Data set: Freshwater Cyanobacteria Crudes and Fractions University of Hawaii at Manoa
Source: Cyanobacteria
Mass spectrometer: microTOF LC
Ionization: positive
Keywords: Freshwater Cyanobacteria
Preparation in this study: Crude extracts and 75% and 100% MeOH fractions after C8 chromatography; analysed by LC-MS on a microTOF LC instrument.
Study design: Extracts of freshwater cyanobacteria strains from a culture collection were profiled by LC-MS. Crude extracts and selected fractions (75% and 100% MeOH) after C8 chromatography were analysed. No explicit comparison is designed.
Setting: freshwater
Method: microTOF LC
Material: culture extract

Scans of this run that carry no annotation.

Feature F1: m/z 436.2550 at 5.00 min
177.0714 | 6
196.0910 | 4
222.1028 | 6
266.1257 | 5
278.1622 | 14
279.1582 | 6
305.1717 | 6
340.1395 | 7
377.1220 | 7
391.1209 | 5
395.1195 | 6
413.1409 | 5
417.1811 | 17
436.2576 | 100

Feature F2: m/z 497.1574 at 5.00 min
276.1472 | 40
291.1203 | 24
309.1317 | 55
312.1217 | 23
319.1154 | 28
337.1222 | 100
365.1082 | 25
380.1344 | 26
381.1274 | 96
391.1152 | 24
413.1353 | 39
429.0921 | 29
442.1568 | 34
479.1537 | 25

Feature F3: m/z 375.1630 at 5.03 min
309.1679 | 11
345.1433 | 100
346.1448 | 18
347.1385 | 35
348.1412 | 10

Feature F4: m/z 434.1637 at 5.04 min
261.0331 | 9
265.1136 | 12
270.0422 | 32
275.0182 | 11
278.1600 | 7
279.0432 | 5
293.0306 | 11
293.1515 | 12
307.0567 | 8
346.1385 | 9
374.1486 | 7
425.1548 | 12
431.1577 | 12
434.1631 | 100

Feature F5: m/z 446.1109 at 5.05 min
274.1338 | 7
336.1006 | 8
359.1081 | 24
360.1035 | 20
361.0629 | 12
363.0553 | 9
367.1145 | 8
374.1256 | 8
410.1331 | 36
411.1408 | 11
427.1959 | 16
443.1945 | 39
444.1791 | 20
446.1097 | 100

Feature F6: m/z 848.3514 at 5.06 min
380.1759 | 13
395.1182 | 13
397.2014 | 36
425.1797 | 16
428.1770 | 24
430.1700 | 23
431.1610 | 13
434.1616 | 100
434.6651 | 43
446.1079 | 45
447.1194 | 14
448.1010 | 23
513.2601 | 14
848.3616 | 14

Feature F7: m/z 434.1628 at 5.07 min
263.1328 | 33
265.1147 | 44
270.0490 | 43
278.1593 | 90
291.1173 | 55
310.1352 | 47
320.1152 | 29
338.1328 | 28
361.2034 | 33
374.1813 | 29
401.1911 | 42
419.1953 | 100
431.1544 | 69
432.1646 | 35

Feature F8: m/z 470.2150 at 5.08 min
182.0788 | 6
234.1026 | 8
248.1160 | 6
276.1504 | 19
312.1236 | 14
329.1470 | 8
339.1230 | 7
388.1554 | 5
424.1329 | 5
426.1248 | 6
434.2401 | 6
451.1455 | 7
453.1544 | 6
470.2153 | 100

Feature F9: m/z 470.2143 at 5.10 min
220.0890 | 7
247.1135 | 6
260.1159 | 6
276.1563 | 18
277.1531 | 6
299.1262 | 6
312.1221 | 18
313.1275 | 5
314.1290 | 6
341.1604 | 6
424.1281 | 10
434.2402 | 6
468.2053 | 7
470.2159 | 100

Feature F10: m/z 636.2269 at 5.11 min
278.1574 | 7
353.1585 | 10
368.1497 | 8
389.1408 | 12
399.1386 | 9
523.1728 | 13
524.1690 | 7
559.1474 | 100
560.1492 | 45
561.1448 | 48
562.1443 | 11
593.1797 | 26
594.1797 | 8
633.2276 | 8

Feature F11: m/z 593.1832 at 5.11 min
264.9424 | 15
269.1225 | 14
282.9549 | 17
293.1584 | 7
297.1178 | 65
300.9612 | 8
311.1548 | 11
356.1693 | 6
356.9843 | 8
358.1846 | 6
411.1641 | 7
533.1605 | 6
591.3044 | 26
593.1795 | 100

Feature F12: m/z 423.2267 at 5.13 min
276.1485 | 5
278.1287 | 7
292.1428 | 6
310.1763 | 8
330.1905 | 6
339.0713 | 4
360.1881 | 6
375.2096 | 100
376.2134 | 21
390.2312 | 12

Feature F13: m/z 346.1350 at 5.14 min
143.0609 | 60
232.0874 | 66
233.1047 | 60
244.0374 | 70
259.1120 | 88
270.1142 | 68
273.1216 | 84
289.1185 | 62
301.1173 | 68
312.1386 | 78
316.1506 | 100
326.1113 | 60
329.1808 | 60
330.1283 | 86

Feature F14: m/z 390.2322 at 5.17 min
210.0726 | 25
238.0599 | 75
252.1115 | 28
263.1091 | 31
264.1086 | 28
274.1276 | 27
278.1355 | 25
282.1245 | 34
295.1283 | 31
306.1224 | 60
324.1333 | 36
374.1760 | 45
375.2063 | 53
388.2012 | 100

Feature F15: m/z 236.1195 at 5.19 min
137.0482 | 15
169.0650 | 24
178.0647 | 20
180.0607 | 100
181.0607 | 21
205.0718 | 16
206.0736 | 71
209.0687 | 14
218.0711 | 24
219.0711 | 17
220.0833 | 27
221.0976 | 43
232.0874 | 14
236.1220 | 23

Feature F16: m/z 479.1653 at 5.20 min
280.1465 | 30
328.1732 | 59
348.1218 | 37
356.1691 | 30
363.1427 | 74
378.1649 | 38
393.0979 | 35
421.2092 | 33
425.1803 | 64
431.1479 | 31
443.1920 | 58
445.2013 | 32
476.2027 | 47
479.1664 | 100

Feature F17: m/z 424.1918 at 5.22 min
222.0723 | 8
250.1037 | 15
264.1116 | 9
292.1423 | 14
308.1459 | 8
325.1581 | 11
358.1817 | 9
360.1982 | 16
375.2087 | 100
376.2095 | 38
377.2089 | 9
379.1350 | 19
390.2341 | 16
397.1382 | 11

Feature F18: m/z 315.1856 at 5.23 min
158.0517 | 7
193.0714 | 7
221.0624 | 9
229.0768 | 16
232.0874 | 12
233.0791 | 9
238.0753 | 7
246.1033 | 7
261.0139 | 8
262.0965 | 8
264.0197 | 7
299.1440 | 7
313.1471 | 18
315.1836 | 100

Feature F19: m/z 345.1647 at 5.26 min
194.0748 | 1
243.0220 | 1
265.1162 | 1
278.1629 | 1
293.0269 | 2
311.0361 | 1
311.1573 | 1
342.1562 | 15
342.6555 | 14
343.1572 | 4
343.6570 | 1
345.1633 | 100

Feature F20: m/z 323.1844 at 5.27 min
182.0765 | 10
194.0770 | 10
207.0816 | 11
208.0911 | 17
220.0901 | 8
222.1030 | 14
234.1053 | 19
235.1127 | 12
236.1194 | 8
248.1188 | 8
249.1197 | 8
263.1444 | 9
278.1649 | 100
279.1677 | 24

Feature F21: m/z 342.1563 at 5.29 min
194.0812 | 4
208.0918 | 3
210.0654 | 2
222.1047 | 3
224.1155 | 2
225.0154 | 3
233.0888 | 3
234.0947 | 2
243.0226 | 3
247.0464 | 2
278.1642 | 6
316.1107 | 2
334.1089 | 2
342.1538 | 100

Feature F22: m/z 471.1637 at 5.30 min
288.1105 | 10
340.1351 | 15
342.1462 | 10
351.0998 | 15
369.1176 | 18
387.1243 | 15
390.1283 | 9
405.1248 | 41
408.1358 | 12
410.1285 | 11
423.1375 | 20
425.1585 | 9
451.1365 | 15
471.1627 | 100

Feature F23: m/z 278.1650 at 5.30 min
180.0641 | 23
180.8948 | 26
183.0792 | 23
191.0482 | 21
206.0445 | 24
208.0927 | 27
211.0527 | 27
216.1329 | 31
219.0669 | 25
221.0908 | 26
235.1102 | 40
253.0929 | 23
262.1035 | 100
278.1645 | 26

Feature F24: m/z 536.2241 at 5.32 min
274.1377 | 8
322.1152 | 6
326.1562 | 6
341.1459 | 18
342.1544 | 17
358.1503 | 6
361.1248 | 9
376.1443 | 5
379.1322 | 7
392.1455 | 5
410.1540 | 5
533.2651 | 8
534.2422 | 7
536.2255 | 100

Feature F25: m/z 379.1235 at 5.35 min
218.0757 | 6
220.0918 | 5
232.0873 | 5
234.1038 | 13
235.1058 | 5
261.1241 | 6
276.1493 | 44
277.1522 | 8
321.1660 | 15
343.1470 | 100
344.1479 | 19
359.1124 | 14
377.1241 | 15
379.1244 | 18

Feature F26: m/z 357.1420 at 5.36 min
194.0770 | 16
207.0829 | 15
220.0895 | 28
232.0890 | 29
233.0950 | 17
234.1048 | 43
246.1034 | 29
247.1088 | 16
248.1183 | 16
261.1274 | 25
276.1492 | 100
312.1230 | 64
314.1224 | 23
341.1451 | 17

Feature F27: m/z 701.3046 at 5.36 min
343.1470 | 15
345.1638 | 100
346.1649 | 25
379.1227 | 14
380.1222 | 4
381.1176 | 5

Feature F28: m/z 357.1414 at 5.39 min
194.0767 | 13
219.0808 | 11
220.0890 | 34
233.0967 | 16
234.1038 | 38
246.1052 | 24
247.1094 | 14
260.1189 | 12
261.1247 | 20
276.1500 | 100
277.1528 | 13
312.1232 | 51
314.1223 | 14
341.1458 | 12

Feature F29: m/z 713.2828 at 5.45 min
234.1061 | 7
239.0952 | 6
240.0927 | 7
261.1267 | 6
276.1491 | 73
277.1524 | 11
312.1235 | 41
313.1281 | 8
314.1209 | 11
321.1661 | 16
357.1409 | 100
358.1441 | 23
359.1404 | 23
443.1936 | 13

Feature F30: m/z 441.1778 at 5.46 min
276.1267 | 6
305.0988 | 8
306.1064 | 9
326.1210 | 6
344.1327 | 7
345.1319 | 7
346.1369 | 5
357.0864 | 8
402.1865 | 6
421.1504 | 8
425.1759 | 6
426.1595 | 7
438.2108 | 6
441.1753 | 100
